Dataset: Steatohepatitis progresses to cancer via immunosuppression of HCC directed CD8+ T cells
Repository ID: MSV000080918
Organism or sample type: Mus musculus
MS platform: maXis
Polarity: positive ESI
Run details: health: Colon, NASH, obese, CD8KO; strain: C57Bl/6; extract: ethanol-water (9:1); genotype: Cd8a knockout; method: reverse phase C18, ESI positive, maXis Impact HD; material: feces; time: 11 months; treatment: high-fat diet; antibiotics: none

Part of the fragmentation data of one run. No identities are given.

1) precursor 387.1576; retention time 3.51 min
134.0991 : 8; 180.1028 : 100; 181.1053 : 12; 209.1330 : 8; 245.1321 : 8; 303.1651 : 15; 305.1811 : 10; 369.2326 : 11; 385.1876 : 18; 385.2342 : 10

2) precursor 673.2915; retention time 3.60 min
285.1583 : 9; 343.1650 : 25; 344.1726 : 55; 345.1789 : 36; 469.2533 : 13; 470.2561 : 10; 548.2036 : 19; 549.2099 : 9; 670.3635 : 9; 673.2899 : 100

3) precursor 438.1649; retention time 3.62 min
211.1445 : 29; 229.1525 : 28; 251.1711 : 15; 269.1953 : 17; 272.1696 : 18; 279.1060 : 15; 323.0976 : 15; 326.2056 : 23; 387.2564 : 22; 438.1608 : 100

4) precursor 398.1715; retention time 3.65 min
180.1051 : 8; 213.1267 : 26; 227.1170 : 100; 255.1139 : 41; 283.1072 : 47; 361.2405 : 7; 396.1598 : 7; 396.1959 : 11; 396.2702 : 8; 398.1734 : 64

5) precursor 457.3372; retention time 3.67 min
86.0999 : 29; 180.1009 : 52; 185.1629 : 41; 213.1617 : 51; 227.1784 : 26; 229.1529 : 31; 245.1866 : 100; 246.1894 : 27; 455.3199 : 29; 457.3353 : 57

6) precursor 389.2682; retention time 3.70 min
81.0749 : 30; 93.0737 : 24; 120.0799 : 25; 211.1490 : 24; 293.2325 : 29; 369.2457 : 40; 371.2599 : 25; 380.6691 : 25; 387.2535 : 49; 389.2646 : 100

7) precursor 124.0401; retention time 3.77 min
78.0352 : 4; 90.9517 : 8; 113.9651 : 3; 124.0406 : 100

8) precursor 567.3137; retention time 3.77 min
86.0989 : 75; 120.0815 : 100; 173.0944 : 23; 367.2135 : 38; 390.6866 : 23; 395.2032 : 35; 460.7873 : 38; 462.2357 : 29; 565.3887 : 55; 567.3129 : 54

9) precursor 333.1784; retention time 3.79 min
122.0297 : 6; 125.1035 : 6; 190.1261 : 6; 219.9938 : 6; 236.1249 : 20; 251.1788 : 9; 297.1835 : 12; 299.2011 : 8; 315.1947 : 16; 333.1808 : 100

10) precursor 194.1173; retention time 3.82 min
95.0528 : 12; 120.0800 : 14; 135.0484 : 12; 137.0500 : 8; 146.0618 : 11; 147.1167 : 12; 152.1063 : 8; 170.9389 : 14; 194.1151 : 100

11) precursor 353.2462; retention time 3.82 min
119.0864 : 21; 121.1026 : 20; 173.1365 : 20; 211.1453 : 18; 315.1984 : 33; 325.1619 : 19; 333.2007 : 25; 335.2352 : 17; 351.2265 : 23; 353.2467 : 100

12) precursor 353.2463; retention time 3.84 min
109.1039 : 66; 120.0822 : 89; 136.0622 : 86; 275.1637 : 84; 297.1844 : 91; 299.0722 : 78; 315.1877 : 100; 335.1808 : 77; 335.2346 : 94; 351.2173 : 92

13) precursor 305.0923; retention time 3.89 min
93.0732 : 11; 180.1023 : 26; 201.0539 : 9; 203.0760 : 10; 226.0645 : 7; 259.0841 : 11; 287.0783 : 25; 289.2348 : 11; 294.1301 : 8; 305.0905 : 100

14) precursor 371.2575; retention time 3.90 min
177.1297 : 20; 252.1846 : 18; 289.1503 : 16; 295.1375 : 24; 349.2203 : 17; 353.2501 : 48; 355.2195 : 17; 369.1812 : 23; 369.2209 : 32; 371.2600 : 100

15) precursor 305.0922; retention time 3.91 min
180.1027 : 40; 181.1034 : 15; 220.0766 : 11; 234.0943 : 14; 262.0809 : 11; 262.1430 : 14; 287.0762 : 29; 303.0767 : 15; 303.1794 : 16; 305.0908 : 100

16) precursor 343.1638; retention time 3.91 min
86.0964 : 19; 160.1354 : 35; 188.0751 : 15; 217.0673 : 18; 230.1154 : 29; 266.0898 : 17; 305.1786 : 18; 318.6821 : 15; 341.2370 : 14; 343.1602 : 100

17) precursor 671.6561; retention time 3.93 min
120.0805 : 28; 130.0685 : 33; 159.0936 : 53; 234.1027 : 26; 444.1796 : 24; 456.7440 : 23; 661.3063 : 24; 669.3235 : 25; 669.3935 : 29; 671.6662 : 100

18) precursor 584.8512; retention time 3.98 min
86.1006 : 30; 185.1668 : 46; 211.1394 : 12; 213.1236 : 13; 213.1591 : 33; 229.1190 : 14; 328.1838 : 41; 542.3228 : 16; 583.3002 : 15; 584.8522 : 100

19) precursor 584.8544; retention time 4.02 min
86.0987 : 61; 120.0815 : 31; 136.0800 : 30; 185.1668 : 38; 215.1430 : 33; 229.1560 : 43; 328.1806 : 25; 581.3680 : 28; 582.3347 : 47; 584.8598 : 100

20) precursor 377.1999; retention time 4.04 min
121.1041 : 27; 167.1421 : 19; 172.1014 : 23; 195.1137 : 21; 250.1024 : 32; 277.2154 : 100; 295.2318 : 39; 296.2287 : 19; 375.2105 : 21; 377.1974 : 23

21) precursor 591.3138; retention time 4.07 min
104.0564 : 11; 120.0805 : 14; 213.1238 : 44; 215.1395 : 14; 343.1651 : 72; 344.1707 : 53; 345.1771 : 16; 468.2460 : 15; 589.3070 : 19; 591.3224 : 100

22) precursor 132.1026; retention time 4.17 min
86.0992 : 100; 90.9480 : 6; 113.9720 : 10; 114.0920 : 7; 132.1044 : 84

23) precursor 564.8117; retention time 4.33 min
86.0986 : 34; 120.0807 : 64; 136.0767 : 23; 147.1183 : 41; 211.1496 : 27; 233.1311 : 22; 233.1637 : 58; 261.1582 : 43; 282.1938 : 21; 564.8089 : 100

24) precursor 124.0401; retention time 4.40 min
84.9601 : 3; 87.0434 : 2; 90.9465 : 3; 124.0409 : 100

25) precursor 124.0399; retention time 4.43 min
123.0493 : 9; 124.0412 : 100; 124.0861 : 14

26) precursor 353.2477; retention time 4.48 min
107.0861 : 22; 133.1019 : 18; 157.1005 : 30; 165.0934 : 19; 197.1344 : 17; 297.1917 : 26; 333.2031 : 43; 335.1948 : 18; 351.2209 : 29; 353.2512 : 100

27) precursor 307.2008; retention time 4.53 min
122.0978 : 42; 164.1079 : 30; 180.1052 : 19; 182.1179 : 100; 183.1203 : 16; 184.1235 : 13; 247.1793 : 25; 253.8323 : 13; 265.1642 : 14; 307.1993 : 100

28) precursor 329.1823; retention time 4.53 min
183.0771 : 19; 183.1210 : 16; 187.1034 : 18; 204.1125 : 17; 253.1965 : 31; 309.2231 : 26; 310.2288 : 24; 327.1802 : 17; 327.2329 : 33; 329.1818 : 100

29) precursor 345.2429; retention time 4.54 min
159.1208 : 53; 161.1352 : 34; 180.1033 : 27; 253.1962 : 24; 281.2295 : 25; 299.2328 : 32; 309.2171 : 23; 327.2325 : 100; 328.2351 : 29; 345.2399 : 74

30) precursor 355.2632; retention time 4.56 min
82.0761 : 10; 121.1014 : 11; 131.0875 : 12; 159.1217 : 11; 171.1163 : 9; 177.1277 : 9; 252.1916 : 12; 294.2415 : 14; 353.2498 : 12; 355.2652 : 100

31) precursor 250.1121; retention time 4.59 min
128.0660 : 13; 161.0964 : 17; 167.9250 : 11; 182.0485 : 55; 191.1039 : 9; 203.1451 : 100; 218.1804 : 8; 231.1142 : 9; 232.1225 : 9; 250.1089 : 79

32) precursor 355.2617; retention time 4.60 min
81.0729 : 16; 155.0870 : 9; 183.1231 : 11; 253.1986 : 10; 265.2587 : 10; 293.1608 : 9; 339.0543 : 9; 353.1950 : 10; 353.2432 : 55; 355.2655 : 100

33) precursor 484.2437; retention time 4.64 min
180.1013 : 16; 271.1432 : 15; 353.2487 : 13; 359.1599 : 100; 360.1661 : 11; 369.2435 : 24; 370.2440 : 12; 464.2836 : 11; 482.2290 : 10; 484.2415 : 41

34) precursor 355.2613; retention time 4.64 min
107.0865 : 18; 131.0847 : 15; 135.1236 : 16; 149.1345 : 18; 211.1447 : 17; 276.2308 : 17; 335.2337 : 20; 341.2737 : 27; 353.2462 : 71; 355.2652 : 100

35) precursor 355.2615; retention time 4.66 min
119.0902 : 24; 195.1097 : 20; 211.1472 : 21; 223.1532 : 21; 294.2407 : 29; 310.2062 : 21; 313.2158 : 24; 335.1873 : 22; 353.1918 : 20; 353.2442 : 100

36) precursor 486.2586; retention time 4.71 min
152.0715 : 7; 180.1018 : 12; 194.0814 : 8; 335.2432 : 9; 353.2456 : 20; 359.1637 : 9; 371.2582 : 100; 372.2625 : 17; 484.2483 : 6; 486.2616 : 12

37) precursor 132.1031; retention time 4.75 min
86.0983 : 100; 122.0081 : 4; 132.1034 : 90

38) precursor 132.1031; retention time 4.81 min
86.0993 : 84; 87.1051 : 8; 98.9750 : 7; 113.9656 : 11; 132.1017 : 100

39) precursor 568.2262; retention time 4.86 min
355.2620 : 10; 393.2106 : 12; 411.2220 : 36; 412.2251 : 14; 429.2327 : 36; 447.2411 : 35; 527.1976 : 72; 528.2050 : 22; 545.2096 : 100; 546.2130 : 26

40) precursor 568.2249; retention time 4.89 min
411.2219 : 57; 412.2256 : 17; 429.2325 : 35; 447.2395 : 30; 465.2523 : 12; 509.1871 : 13; 527.1996 : 71; 528.2115 : 12; 545.2090 : 100; 546.2068 : 16

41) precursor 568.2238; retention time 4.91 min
393.2104 : 21; 411.2223 : 70; 412.2255 : 18; 429.2317 : 40; 447.2448 : 30; 527.1987 : 51; 528.1989 : 9; 529.1963 : 8; 545.2112 : 100; 546.2108 : 16

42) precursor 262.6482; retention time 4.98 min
170.0797 : 44; 177.0843 : 45; 214.1053 : 36; 215.1163 : 49; 233.1081 : 58; 233.1297 : 100; 250.1369 : 48; 251.1400 : 60; 254.1376 : 45; 261.1363 : 36

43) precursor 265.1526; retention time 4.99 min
194.0889 : 26; 224.1263 : 64; 233.1296 : 100; 236.1361 : 29; 242.1364 : 88; 245.1366 : 41; 251.1401 : 54; 254.1553 : 49; 262.7278 : 24; 263.1497 : 40

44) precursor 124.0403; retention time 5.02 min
96.0478 : 9; 124.0401 : 100

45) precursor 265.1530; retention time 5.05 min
107.0873 : 30; 170.0861 : 38; 177.0764 : 27; 224.1248 : 100; 233.1283 : 42; 236.1460 : 26; 242.1305 : 42; 245.1432 : 40; 254.1454 : 25; 263.1531 : 83

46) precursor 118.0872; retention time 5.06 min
117.0785 : 8; 118.0542 : 18; 118.0887 : 100; 118.4961 : 9

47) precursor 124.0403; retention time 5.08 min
79.0566 : 4; 80.0518 : 3; 124.0397 : 100

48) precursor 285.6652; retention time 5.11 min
215.1212 : 65; 224.1262 : 100; 233.1292 : 51; 242.1335 : 37; 251.1410 : 64; 260.1468 : 68; 263.1525 : 29; 271.1186 : 19; 272.1551 : 63; 274.1580 : 19

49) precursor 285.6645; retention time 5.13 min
159.1169 : 25; 197.1094 : 31; 215.1206 : 65; 224.1262 : 100; 233.1307 : 78; 242.1345 : 58; 251.1398 : 75; 260.1471 : 78; 263.1488 : 20; 272.1579 : 68

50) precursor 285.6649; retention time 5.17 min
206.1099 : 26; 215.1199 : 77; 224.1246 : 100; 233.1300 : 62; 242.1346 : 73; 251.1406 : 57; 260.1477 : 62; 269.1073 : 21; 272.1559 : 53; 274.1562 : 24

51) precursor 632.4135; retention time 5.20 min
161.1321 : 32; 355.2653 : 78; 356.2673 : 34; 373.2722 : 60; 411.2198 : 30; 429.2319 : 56; 447.2426 : 51; 465.2540 : 57; 615.4125 : 23; 632.4158 : 100

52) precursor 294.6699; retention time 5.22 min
145.1002 : 44; 154.9910 : 40; 184.0728 : 35; 193.1387 : 35; 196.0974 : 36; 206.1197 : 39; 223.1050 : 100; 262.1511 : 40; 266.1499 : 41; 293.1513 : 48

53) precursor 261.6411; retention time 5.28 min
119.0890 : 14; 176.0805 : 11; 182.0966 : 16; 214.1140 : 14; 223.1160 : 88; 231.1016 : 13; 232.1189 : 43; 241.1265 : 100; 250.1311 : 44; 259.1296 : 15

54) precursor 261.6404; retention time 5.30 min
138.1511 : 16; 196.0964 : 12; 205.1021 : 9; 214.1125 : 25; 217.9328 : 12; 223.1188 : 58; 232.1223 : 100; 241.1261 : 82; 250.1334 : 86; 253.1973 : 10

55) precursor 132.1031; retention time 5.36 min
86.0979 : 99; 113.9679 : 15; 132.1034 : 100

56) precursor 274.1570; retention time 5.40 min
131.9765 : 60; 224.1246 : 70; 233.1306 : 69; 241.1273 : 65; 242.1433 : 64; 250.1303 : 81; 255.1600 : 72; 256.1639 : 67; 260.1479 : 53; 263.1481 : 100

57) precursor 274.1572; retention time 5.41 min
119.0882 : 31; 215.1224 : 62; 224.1267 : 60; 233.1302 : 78; 250.1291 : 99; 254.1453 : 34; 260.1486 : 59; 262.8954 : 34; 263.1525 : 100; 272.1592 : 36

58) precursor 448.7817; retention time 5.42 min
355.2610 : 44; 389.2719 : 32; 411.2198 : 42; 419.2631 : 47; 429.2301 : 58; 437.2724 : 56; 437.7756 : 34; 446.2789 : 100; 446.7785 : 47; 447.2441 : 98

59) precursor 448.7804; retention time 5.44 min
355.2632 : 39; 410.2592 : 31; 419.2605 : 43; 428.2630 : 30; 437.2778 : 98; 438.2731 : 28; 446.2831 : 100; 446.7789 : 36; 447.2454 : 72; 447.2709 : 55

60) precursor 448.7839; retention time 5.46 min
355.2649 : 20; 410.2539 : 28; 428.2765 : 28; 436.2615 : 24; 437.2914 : 26; 437.7759 : 32; 446.2764 : 28; 446.7809 : 25; 447.1749 : 23; 447.2413 : 100

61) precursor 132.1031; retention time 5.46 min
79.9985 : 6; 80.9933 : 4; 86.0991 : 78; 93.0232 : 6; 132.1031 : 100

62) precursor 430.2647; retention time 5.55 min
83.0945 : 17; 135.1138 : 17; 173.1371 : 20; 294.2498 : 26; 355.2640 : 33; 373.2689 : 30; 374.2776 : 25; 409.7424 : 21; 418.7506 : 18; 430.2693 : 100

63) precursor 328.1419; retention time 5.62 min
111.0441 : 6; 203.1069 : 10; 209.1092 : 6; 238.1115 : 11; 244.0994 : 7; 257.1839 : 7; 268.1274 : 22; 298.1336 : 53; 326.1758 : 10; 328.1428 : 100

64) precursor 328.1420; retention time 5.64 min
207.0951 : 20; 215.1074 : 20; 232.1079 : 23; 238.1145 : 34; 245.1149 : 14; 262.9632 : 14; 265.1566 : 13; 268.1239 : 53; 298.1296 : 89; 328.1458 : 100

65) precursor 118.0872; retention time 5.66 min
101.0644 : 16; 113.0412 : 12; 118.0882 : 100

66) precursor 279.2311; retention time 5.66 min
81.0730 : 12; 95.0876 : 52; 123.1179 : 18; 143.1049 : 10; 212.0902 : 13; 214.1073 : 10; 225.1308 : 12; 232.1235 : 18; 247.0871 : 12; 279.2293 : 100

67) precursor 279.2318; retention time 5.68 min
83.0874 : 23; 93.0745 : 10; 97.9955 : 14; 135.1070 : 15; 161.1297 : 15; 198.1163 : 11; 225.1634 : 15; 255.1430 : 11; 263.2397 : 11; 279.2339 : 100

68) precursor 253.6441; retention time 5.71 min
156.0185 : 20; 169.0683 : 19; 213.1694 : 30; 215.1186 : 37; 224.1253 : 100; 233.1341 : 82; 241.0712 : 20; 241.1310 : 20; 242.1358 : 74; 244.1150 : 22

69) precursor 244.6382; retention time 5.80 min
107.0888 : 7; 170.0781 : 7; 206.1172 : 9; 215.1169 : 9; 224.1244 : 48; 225.1256 : 6; 233.1296 : 99; 234.1308 : 10; 241.1312 : 6; 242.1352 : 100

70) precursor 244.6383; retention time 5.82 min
81.0724 : 8; 143.0888 : 5; 170.0771 : 8; 197.1084 : 7; 203.0979 : 6; 206.1203 : 6; 215.1212 : 14; 224.1259 : 57; 233.1315 : 83; 242.1350 : 100

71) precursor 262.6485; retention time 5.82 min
157.0616 : 7; 175.0287 : 7; 180.0799 : 7; 183.0820 : 7; 224.1260 : 57; 233.1310 : 83; 241.1170 : 9; 242.1344 : 100; 253.8742 : 7; 261.1290 : 11

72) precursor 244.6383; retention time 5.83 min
93.0715 : 4; 170.0865 : 3; 178.0865 : 4; 183.0847 : 4; 206.1187 : 7; 215.1219 : 5; 224.1257 : 35; 233.1300 : 62; 242.1031 : 4; 242.1358 : 100

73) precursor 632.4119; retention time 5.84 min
299.1422 : 24; 355.2637 : 100; 356.2646 : 28; 373.2707 : 52; 429.2274 : 21; 437.2729 : 23; 447.2390 : 21; 465.2509 : 62; 623.4074 : 19; 632.4176 : 35

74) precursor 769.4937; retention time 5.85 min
161.1333 : 6; 245.1483 : 5; 261.1875 : 6; 279.2319 : 33; 355.2632 : 100; 356.2641 : 28; 357.2716 : 11; 373.2756 : 70; 374.2791 : 26; 391.2884 : 7

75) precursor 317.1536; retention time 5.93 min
126.0935 : 16; 180.1015 : 100; 181.1086 : 14; 206.0532 : 14; 210.0555 : 13; 240.0593 : 26; 242.0690 : 23; 252.1365 : 24; 279.1478 : 12; 293.1354 : 10

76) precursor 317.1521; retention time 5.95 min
166.0872 : 19; 180.1014 : 100; 206.0504 : 17; 224.0609 : 26; 240.0746 : 17; 242.0719 : 19; 294.8578 : 19; 296.1145 : 16; 303.1655 : 36; 305.1781 : 16

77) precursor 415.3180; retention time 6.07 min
119.0867 : 11; 135.1173 : 6; 357.2767 : 35; 358.2908 : 7; 367.2117 : 7; 375.2931 : 16; 397.3105 : 14; 398.3199 : 6; 413.2652 : 100; 415.3119 : 21

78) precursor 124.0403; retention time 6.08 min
84.9638 : 4; 106.0307 : 4; 124.0390 : 100

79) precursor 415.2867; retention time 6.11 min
145.1040 : 8; 161.1306 : 10; 201.1646 : 9; 213.1620 : 9; 299.2568 : 16; 355.2648 : 10; 357.2778 : 22; 363.2622 : 7; 397.3111 : 14; 413.2628 : 100

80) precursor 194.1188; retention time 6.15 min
93.0726 : 9; 124.9709 : 4; 135.0473 : 27; 136.0499 : 7; 166.0161 : 7; 172.9748 : 6; 175.0300 : 6; 194.1160 : 100

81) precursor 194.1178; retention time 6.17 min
135.0455 : 15; 177.0101 : 12; 182.1051 : 11; 194.1154 : 100

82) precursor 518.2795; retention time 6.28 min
395.2273 : 16; 413.2338 : 28; 431.2453 : 62; 432.2480 : 20; 449.2583 : 53; 450.2651 : 16; 467.2676 : 57; 468.2657 : 16; 495.2633 : 100; 496.2635 : 33

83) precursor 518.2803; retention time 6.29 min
371.2595 : 8; 413.1980 : 6; 413.2388 : 45; 414.2389 : 13; 431.2455 : 54; 432.2493 : 8; 449.2578 : 47; 467.2654 : 35; 495.2635 : 100; 496.2660 : 23

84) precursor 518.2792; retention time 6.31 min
395.2292 : 16; 413.2354 : 38; 431.2472 : 49; 432.2538 : 9; 449.2562 : 20; 450.2599 : 8; 467.2690 : 33; 495.2628 : 100; 496.2649 : 11; 515.2884 : 12

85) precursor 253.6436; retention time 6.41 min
81.0719 : 53; 100.9909 : 71; 168.0766 : 67; 224.1254 : 71; 230.1149 : 61; 233.0871 : 82; 233.1286 : 100; 243.1019 : 94; 245.1303 : 61; 249.0524 : 49

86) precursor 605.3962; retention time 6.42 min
120.0843 : 34; 355.2660 : 39; 401.2522 : 66; 401.7558 : 55; 410.2566 : 50; 410.7668 : 39; 429.2354 : 41; 448.2406 : 29; 603.3924 : 26; 605.3911 : 100

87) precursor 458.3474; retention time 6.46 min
85.0316 : 15; 297.1398 : 17; 315.2333 : 15; 410.2564 : 46; 414.2626 : 36; 415.2734 : 36; 445.2172 : 16; 447.2442 : 26; 456.2685 : 16; 458.3442 : 100

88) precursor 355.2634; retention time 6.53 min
135.1174 : 19; 145.1065 : 14; 149.1342 : 13; 159.1182 : 15; 173.1323 : 14; 213.1632 : 15; 292.0774 : 15; 307.1219 : 12; 309.2516 : 12; 355.2587 : 100

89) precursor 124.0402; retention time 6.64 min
84.9609 : 3; 113.9617 : 3; 124.0406 : 100

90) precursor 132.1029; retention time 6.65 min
75.0307 : 4; 86.0774 : 5; 86.0986 : 84; 90.9068 : 2; 104.0087 : 3; 111.9728 : 3; 119.0289 : 5; 132.1033 : 100

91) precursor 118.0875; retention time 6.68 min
76.9362 : 6; 101.0612 : 12; 107.0234 : 11; 108.9143 : 8; 118.0870 : 100

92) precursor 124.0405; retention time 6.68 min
80.0523 : 3; 106.0765 : 8; 113.9690 : 4; 124.0406 : 100

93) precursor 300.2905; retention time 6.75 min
122.1038 : 29; 152.0447 : 28; 187.0434 : 30; 238.1479 : 56; 238.2520 : 33; 256.1455 : 43; 265.1567 : 38; 281.0929 : 34; 282.2771 : 62; 300.2918 : 100

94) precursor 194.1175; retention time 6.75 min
80.9178 : 7; 120.0378 : 7; 123.0831 : 7; 135.0137 : 7; 135.0417 : 28; 167.0711 : 5; 184.0958 : 5; 194.1195 : 100

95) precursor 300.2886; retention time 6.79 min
147.0387 : 30; 181.0818 : 24; 224.1211 : 27; 225.1567 : 25; 234.1389 : 56; 247.9406 : 37; 257.1678 : 27; 265.1572 : 100; 283.2834 : 31; 300.2871 : 92

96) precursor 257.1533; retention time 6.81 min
81.0724 : 12; 95.0872 : 21; 178.0978 : 13; 197.0999 : 15; 216.1268 : 16; 225.1334 : 100; 234.1372 : 89; 237.1354 : 13; 243.1429 : 38; 246.1476 : 68

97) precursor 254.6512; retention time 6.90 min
83.0874 : 18; 93.0721 : 14; 169.0806 : 12; 197.1011 : 12; 204.1078 : 14; 216.1230 : 11; 225.1323 : 77; 233.1315 : 30; 234.1389 : 100; 243.1478 : 16

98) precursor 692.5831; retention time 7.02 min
252.2668 : 5; 264.2685 : 4; 282.2331 : 5; 282.2792 : 100; 283.2841 : 17; 300.2894 : 88; 301.2942 : 17; 357.2778 : 23; 358.2844 : 9; 375.2897 : 4

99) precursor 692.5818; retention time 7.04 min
252.2753 : 7; 265.2599 : 3; 282.2797 : 92; 283.2816 : 22; 300.2895 : 100; 301.2925 : 15; 357.2767 : 21; 358.2836 : 5; 375.2881 : 5; 597.0776 : 2

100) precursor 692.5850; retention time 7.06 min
135.1140 : 5; 252.2657 : 5; 253.2730 : 4; 282.2792 : 100; 283.2841 : 19; 284.2851 : 5; 299.1970 : 5; 300.2888 : 97; 301.2928 : 18; 357.2768 : 15

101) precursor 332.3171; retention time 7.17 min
241.2594 : 5; 263.1121 : 7; 278.2807 : 8; 296.2921 : 17; 300.8636 : 5; 312.2174 : 6; 314.3057 : 9; 315.2877 : 7; 323.6608 : 5; 332.3138 : 100

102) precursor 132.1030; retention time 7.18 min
86.0765 : 5; 86.0989 : 83; 97.0105 : 3; 113.9682 : 6; 114.0917 : 2; 122.0250 : 5; 132.1030 : 100

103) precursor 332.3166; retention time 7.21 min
167.0109 : 13; 190.0392 : 14; 230.1400 : 18; 237.2309 : 14; 267.9156 : 14; 286.2768 : 54; 296.2944 : 16; 299.1680 : 13; 314.1113 : 16; 332.3126 : 100

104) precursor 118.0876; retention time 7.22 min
93.0205 : 11; 118.0867 : 100

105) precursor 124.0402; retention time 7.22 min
78.0386 : 4; 80.0567 : 6; 84.9638 : 4; 113.9639 : 4; 114.1174 : 6; 124.0401 : 100

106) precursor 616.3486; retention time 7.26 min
225.0136 : 16; 225.1831 : 7; 259.7544 : 10; 282.2778 : 7; 286.0668 : 100; 287.0715 : 9; 563.1453 : 8; 598.3309 : 13; 599.3313 : 9; 616.3496 : 56

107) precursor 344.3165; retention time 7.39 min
247.1540 : 13; 282.2779 : 64; 283.2834 : 17; 300.2957 : 22; 301.3042 : 26; 317.0719 : 13; 318.1613 : 12; 324.2902 : 15; 342.3820 : 28; 344.3136 : 100

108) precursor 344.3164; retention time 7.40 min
81.0746 : 24; 88.0769 : 23; 155.8249 : 15; 205.1134 : 15; 252.2764 : 16; 256.2691 : 15; 282.2775 : 58; 300.2898 : 49; 342.2150 : 20; 344.3184 : 100

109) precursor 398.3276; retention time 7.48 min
85.0314 : 33; 131.0073 : 8; 143.0120 : 9; 148.1290 : 9; 337.2107 : 16; 339.2323 : 11; 347.1609 : 9; 350.1239 : 13; 367.0019 : 12; 398.3297 : 100

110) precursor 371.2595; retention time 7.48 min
123.0779 : 29; 153.0900 : 17; 175.1164 : 20; 207.1424 : 16; 235.1667 : 52; 277.1855 : 17; 327.2202 : 16; 333.1314 : 16; 369.3576 : 17; 371.2556 : 100

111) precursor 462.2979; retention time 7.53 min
93.0739 : 9; 106.0712 : 8; 185.0941 : 9; 198.0512 : 8; 290.2855 : 29; 308.2906 : 17; 396.1393 : 9; 444.2830 : 11; 460.3279 : 10; 462.3009 : 100

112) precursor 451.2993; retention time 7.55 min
155.0115 : 3; 179.0472 : 8; 216.0620 : 4; 282.2780 : 11; 313.2734 : 100; 314.2762 : 12; 393.2407 : 6; 436.2815 : 20; 449.1951 : 3; 451.3007 : 3

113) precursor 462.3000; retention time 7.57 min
121.0998 : 27; 149.0962 : 18; 223.1654 : 21; 290.2889 : 22; 387.3042 : 19; 411.3539 : 17; 442.3204 : 19; 460.2792 : 23; 460.3360 : 21; 462.2991 : 100

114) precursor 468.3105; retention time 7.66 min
76.0788 : 7; 113.0286 : 5; 159.1132 : 6; 224.1849 : 6; 230.0803 : 6; 313.2276 : 7; 313.2717 : 75; 315.2744 : 5; 450.3105 : 13; 468.3115 : 100

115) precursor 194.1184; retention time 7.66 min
120.0807 : 9; 128.9688 : 10; 135.0424 : 11; 135.1178 : 8; 136.1043 : 6; 140.0292 : 12; 141.9754 : 7; 152.1271 : 15; 170.9723 : 7; 194.1207 : 100

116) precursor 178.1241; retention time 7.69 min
81.0495 : 7; 112.9928 : 6; 122.0601 : 9; 134.9863 : 5; 135.9212 : 4; 136.1063 : 12; 160.9663 : 8; 161.0221 : 10; 167.0246 : 20; 178.1259 : 100

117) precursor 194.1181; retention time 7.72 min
107.0893 : 7; 117.0924 : 9; 130.9781 : 6; 135.0406 : 18; 136.1120 : 5; 155.0172 : 10; 194.1193 : 100

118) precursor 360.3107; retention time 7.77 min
264.2693 : 49; 265.2586 : 22; 282.2776 : 64; 300.2921 : 24; 324.2869 : 34; 325.2916 : 13; 342.3013 : 100; 343.3049 : 42; 358.3273 : 13; 360.3134 : 84
